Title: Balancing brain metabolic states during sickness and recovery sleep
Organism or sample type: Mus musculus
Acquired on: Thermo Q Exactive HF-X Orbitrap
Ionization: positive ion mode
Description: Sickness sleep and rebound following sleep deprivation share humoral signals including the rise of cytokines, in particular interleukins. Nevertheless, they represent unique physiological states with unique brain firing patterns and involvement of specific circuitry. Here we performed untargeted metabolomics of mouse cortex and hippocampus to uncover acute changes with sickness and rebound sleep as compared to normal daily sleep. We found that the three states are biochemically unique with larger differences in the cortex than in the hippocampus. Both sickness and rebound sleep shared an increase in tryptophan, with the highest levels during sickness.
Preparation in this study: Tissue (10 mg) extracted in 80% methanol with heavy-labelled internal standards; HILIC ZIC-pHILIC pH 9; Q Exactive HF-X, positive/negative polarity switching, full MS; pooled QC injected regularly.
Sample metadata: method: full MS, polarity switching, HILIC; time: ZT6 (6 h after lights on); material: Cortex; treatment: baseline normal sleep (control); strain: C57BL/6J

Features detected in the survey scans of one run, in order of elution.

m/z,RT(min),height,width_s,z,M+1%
198.9532,14.16,3.6e6,7,-,-
135.1015,14.16,2.8e6,8,-,-
124.0968,14.16,2.1e6,16,-,-
904.7699,14.16,7.9e5,106,-,-
122.0811,14.17,2.5e6,7,-,-
132.1019,14.19,2.2e6,7,-,-
194.0043,14.19,3.1e5,20,-,-
176.9668,14.21,9.3e5,18,-,-
352.9229,14.21,5.5e5,31,-,-
352.9885,14.21,3.0e5,11,-,-
176.9898,14.23,7.3e5,8,-,-
145.1084,14.25,5.3e5,15,-,-
787.0101,14.25,2.6e5,7,-,-
122.0811,14.29,2.9e6,12,-,-
176.9528,14.29,7.5e5,7,-,-
104.0705,14.31,4.8e6,40,-,-
135.1015,14.31,2.8e6,21,-,-
352.8804,14.31,2.9e5,30,-,-
132.1019,14.34,2.5e6,20,-,-
124.0869,14.34,1.6e6,74,-,-
176.9512,14.34,6.9e5,7,-,-
194.0845,14.36,4.0e6,28,-,-
212.1197,14.36,3.4e5,17,-,-
152.1281,14.38,1.7e6,28,-,-
176.9669,14.38,1.1e6,20,-,-
176.9901,14.38,7.8e5,9,-,-
352.9228,14.38,6.3e5,39,-,-
212.0891,14.38,5.2e5,19,-,-
352.9875,14.38,3.2e5,7,-,-
712.8481,14.38,2.6e5,72,-,-
212.0902,14.42,4.5e5,17,-,-
176.9521,14.44,7.6e5,16,-,-
193.9756,14.44,2.8e5,30,-,-
212.0893,14.47,4.1e5,22,-,-
195.0878,14.47,3.7e5,282,-,-
128.1069,14.61,1.5e6,70,-,-
240.1421,14.62,3.7e5,228,-,-
176.9785,14.62,3.1e5,12,-,-
176.9908,14.64,6.3e5,4,-,-
194.0205,14.64,2.6e5,16,-,-
